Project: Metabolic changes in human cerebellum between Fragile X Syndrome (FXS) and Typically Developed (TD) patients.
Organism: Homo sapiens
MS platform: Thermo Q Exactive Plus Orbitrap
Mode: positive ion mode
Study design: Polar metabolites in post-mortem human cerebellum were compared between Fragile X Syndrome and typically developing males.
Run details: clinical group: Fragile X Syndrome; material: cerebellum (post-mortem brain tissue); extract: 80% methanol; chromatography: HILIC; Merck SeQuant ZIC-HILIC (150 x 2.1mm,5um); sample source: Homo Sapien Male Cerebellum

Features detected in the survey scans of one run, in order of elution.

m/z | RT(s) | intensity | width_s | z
278.211 | 213 | 1.7e4 | 15 | -
181.059 | 213 | 1.6e4 | 16 | -
236.073 | 214 | 3.2e4 | 9 | -
219.185 | 214 | 1.9e4 | 9 | -
188.107 | 214 | 1.9e4 | 19 | -
176.092 | 216 | 2.4e4 | 66 | -
198.112 | 216 | 2.3e4 | 38 | -
364.342 | 217 | 2.3e4 | 15 | -
258.170 | 217 | 2.2e4 | 10 | -
107.061 | 217 | 2.1e4 | 28 | -
138.066 | 217 | 2.0e4 | 22 | -
300.202 | 217 | 1.9e4 | 18 | -
123.080 | 217 | 1.7e4 | 16 | -
377.229 | 218 | 2.8e4 | 70 | -
533.540 | 218 | 2.3e4 | 12 | -
184.133 | 218 | 1.7e4 | 12 | -
151.061 | 220 | 3.5e4 | 35 | -
126.991 | 220 | 2.4e4 | 50 | -
156.077 | 220 | 2.4e4 | 42 | -
212.033 | 220 | 2.2e4 | 15 | -
133.063 | 220 | 1.8e4 | 12 | -
344.227 | 221 | 3.0e4 | 29 | -
193.122 | 221 | 2.2e4 | 78 | -
164.136 | 221 | 1.8e4 | 19 | -
180.138 | 221 | 1.8e4 | 18 | -
229.236 | 221 | 1.6e4 | 18 | -
332.140 | 223 | 4.7e4 | 35 | -
134.081 | 223 | 3.5e4 | 12 | -
113.111 | 223 | 3.1e4 | 37 | -
180.159 | 223 | 2.5e4 | 76 | -
120.066 | 223 | 2.4e4 | 15 | -
100.051 | 223 | 1.9e4 | 16 | -
169.097 | 223 | 1.9e4 | 25 | -
510.436 | 223 | 1.7e4 | 13 | -
171.143 | 224 | 2.3e4 | 13 | -
262.144 | 224 | 1.5e4 | 9 | -
210.028 | 224 | 1.4e4 | 7 | -
170.081 | 226 | 8.8e4 | 15 | -
124.087 | 226 | 4.2e4 | 10 | -
74.095 | 226 | 4.2e4 | 50 | -
290.269 | 226 | 3.0e4 | 57 | -
433.254 | 226 | 2.4e4 | 9 | -
300.195 | 226 | 2.4e4 | 12 | -
153.091 | 226 | 2.2e4 | 31 | -
160.116 | 226 | 2.2e4 | 19 | -
123.117 | 226 | 1.5e4 | 13 | -
206.067 | 227 | 4.1e4 | 249 | -
74.100 | 227 | 3.3e4 | 13 | -
332.331 | 227 | 2.4e4 | 79 | -
853.803 | 227 | 2.1e4 | 9 | -
139.087 | 227 | 1.7e4 | 13 | -
166.123 | 227 | 1.7e4 | 38 | -
753.517 | 229 | 3.6e4 | 40 | -
265.104 | 229 | 3.1e4 | 141 | -
556.441 | 229 | 2.6e4 | 94 | -
195.088 | 229 | 2.3e4 | 40 | -
520.312 | 229 | 2.1e4 | 15 | -
154.913 | 229 | 1.8e4 | 16 | -
84.064 | 230 | 2.3e4 | 25 | -
230.175 | 230 | 2.2e4 | 18 | -
810.752 | 230 | 2.0e4 | 31 | -
141.091 | 230 | 1.8e4 | 13 | -
112.018 | 232 | 3.5e4 | 88 | -
83.050 | 232 | 2.5e4 | 45 | -
838.784 | 232 | 2.2e4 | 44 | -
229.155 | 233 | 3.9e4 | 34 | -
880.830 | 233 | 3.2e4 | 66 | 1
271.074 | 233 | 3.1e4 | 19 | -
133.101 | 233 | 2.5e4 | 18 | -
115.095 | 233 | 2.4e4 | 35 | -
216.159 | 233 | 2.3e4 | 9 | -
909.864 | 233 | 2.3e4 | 22 | -
174.149 | 233 | 2.2e4 | 19 | -
171.142 | 233 | 2.2e4 | 32 | -
146.165 | 233 | 2.2e4 | 28 | -
666.469 | 233 | 2.0e4 | 10 | -
222.149 | 233 | 1.9e4 | 32 | -
377.145 | 233 | 1.9e4 | 9 | -
170.129 | 233 | 1.9e4 | 22 | -
168.066 | 233 | 1.5e4 | 10 | -
371.162 | 235 | 1.7e4 | 7 | -
134.081 | 236 | 3.6e4 | 12 | -
444.331 | 238 | 1.6e4 | 15 | -
312.130 | 239 | 7.5e4 | 20 | -
216.123 | 239 | 2.3e4 | 26 | -
304.300 | 239 | 2.2e4 | 37 | -
82.066 | 239 | 1.9e4 | 18 | -
123.079 | 239 | 1.8e4 | 15 | -
212.118 | 239 | 1.7e4 | 9 | -
131.082 | 239 | 1.7e4 | 13 | -
392.287 | 240 | 2.6e4 | 60 | -
118.069 | 240 | 1.9e4 | 26 | -
272.258 | 242 | 2.7e4 | 38 | -
100.051 | 242 | 1.8e4 | 9 | -
180.088 | 242 | 1.8e4 | 10 | -
120.066 | 242 | 1.8e4 | 12 | -
134.081 | 243 | 3.9e4 | 9 | -
212.109 | 243 | 2.7e4 | 57 | -
357.147 | 243 | 2.2e4 | 16 | -
198.185 | 243 | 2.0e4 | 19 | -
236.092 | 243 | 1.9e4 | 9 | -
250.927 | 243 | 1.6e4 | 9 | -
251.200 | 243 | 1.4e4 | 9 | -
104.073 | 243 | 1.4e4 | 10 | -
171.157 | 245 | 2.1e4 | 10 | -
229.235 | 246 | 2.4e4 | 19 | -
288.013 | 246 | 1.9e4 | 15 | -
124.087 | 248 | 5.4e4 | 19 | -
316.175 | 248 | 2.6e4 | 59 | -
177.086 | 248 | 1.8e4 | 15 | -
401.247 | 248 | 1.4e4 | 10 | -
215.154 | 249 | 7.5e4 | 28 | -
165.139 | 249 | 1.7e4 | 23 | -
138.055 | 249 | 1.5e4 | 9 | -
195.113 | 249 | 1.5e4 | 13 | -
74.100 | 251 | 3.0e4 | 16 | -
479.191 | 251 | 2.4e4 | 10 | -
258.170 | 251 | 2.1e4 | 6 | -
308.279 | 251 | 2.1e4 | 19 | -
296.135 | 252 | 7.7e4 | 12 | -
180.138 | 252 | 2.0e4 | 20 | -
294.227 | 252 | 2.0e4 | 18 | -
184.133 | 252 | 1.6e4 | 19 | -
278.211 | 252 | 1.6e4 | 13 | -
554.462 | 252 | 1.5e4 | 13 | -
332.331 | 254 | 2.9e4 | 51 | -
231.111 | 254 | 2.6e4 | 20 | -
192.138 | 254 | 2.4e4 | 56 | -
240.142 | 254 | 2.3e4 | 82 | -
138.066 | 254 | 2.2e4 | 22 | -
184.170 | 254 | 1.9e4 | 10 | -
163.123 | 254 | 1.9e4 | 25 | -
169.097 | 255 | 3.0e4 | 20 | -
152.071 | 255 | 2.8e4 | 124 | -
176.143 | 255 | 2.0e4 | 22 | -
114.055 | 255 | 2.0e4 | 25 | -
173.165 | 257 | 2.5e4 | 10 | -
174.149 | 257 | 1.9e4 | 20 | -
194.154 | 257 | 1.8e4 | 19 | -
304.300 | 257 | 1.5e4 | 10 | -
258.110 | 257 | 1.4e4 | 9 | -
212.087 | 258 | 6.8e4 | 20 | -
148.043 | 258 | 3.9e4 | 12 | -
152.107 | 258 | 2.3e4 | 19 | -
153.102 | 258 | 2.1e4 | 21 | -
97.040 | 258 | 2.1e4 | 95 | -
219.134 | 258 | 2.0e4 | 12 | -
124.087 | 259 | 4.2e4 | 10 | -
134.081 | 259 | 4.0e4 | 13 | -
229.064 | 259 | 2.3e4 | 12 | -
168.102 | 259 | 2.2e4 | 18 | -
92.039 | 259 | 1.6e4 | 12 | -
334.172 | 261 | 2.3e4 | 9 | -
400.378 | 261 | 2.3e4 | 60 | -
204.123 | 261 | 1.8e4 | 9 | -
123.081 | 261 | 1.6e4 | 6 | -
418.379 | 262 | 1.8e4 | 6 | -
373.994 | 262 | 1.6e4 | 10 | -
134.027 | 264 | 7.6e4 | 15 | -
193.095 | 264 | 3.0e4 | 54 | -
344.227 | 264 | 2.9e4 | 25 | -
120.089 | 264 | 1.6e4 | 10 | -
242.100 | 265 | 9.4e4 | 20 | -
126.991 | 265 | 3.0e4 | 64 | -
187.108 | 265 | 2.9e4 | 120 | -
123.078 | 265 | 2.0e4 | 19 | -
124.076 | 265 | 2.0e4 | 15 | -
600.467 | 265 | 2.0e4 | 7 | -
168.123 | 265 | 1.8e4 | 20 | -
271.092 | 267 | 4.0e4 | 15 | -
212.081 | 267 | 2.9e4 | 12 | -
113.112 | 267 | 2.9e4 | 7 | -
223.119 | 267 | 2.6e4 | 50 | -
110.060 | 268 | 3.6e4 | 56 | -
174.112 | 268 | 2.8e4 | 69 | -
90.055 | 268 | 2.8e4 | 12 | -
122.086 | 268 | 2.7e4 | 18 | -
137.059 | 268 | 2.2e4 | 7 | -
372.347 | 268 | 1.9e4 | 9 | -
209.154 | 268 | 1.7e4 | 10 | -
202.107 | 270 | 9.4e4 | 20 | -
184.097 | 270 | 4.3e4 | 25 | -
140.082 | 270 | 3.6e4 | 120 | -
657.233 | 270 | 3.3e4 | 32 | -
328.295 | 270 | 2.6e4 | 48 | -
274.092 | 270 | 2.6e4 | 25 | -
256.263 | 270 | 2.4e4 | 23 | -
445.164 | 270 | 2.2e4 | 56 | -
292.103 | 270 | 2.1e4 | 15 | -
213.148 | 270 | 2.1e4 | 13 | -
195.088 | 270 | 2.0e4 | 18 | -
184.889 | 270 | 2.0e4 | 7 | -
159.157 | 270 | 2.0e4 | 18 | -
284.294 | 270 | 1.9e4 | 16 | -
104.073 | 270 | 1.6e4 | 12 | -
242.222 | 271 | 2.9e4 | 34 | -
171.185 | 271 | 2.2e4 | 10 | -
229.235 | 271 | 2.1e4 | 10 | -
245.149 | 271 | 2.1e4 | 28 | -
230.175 | 271 | 2.1e4 | 13 | -
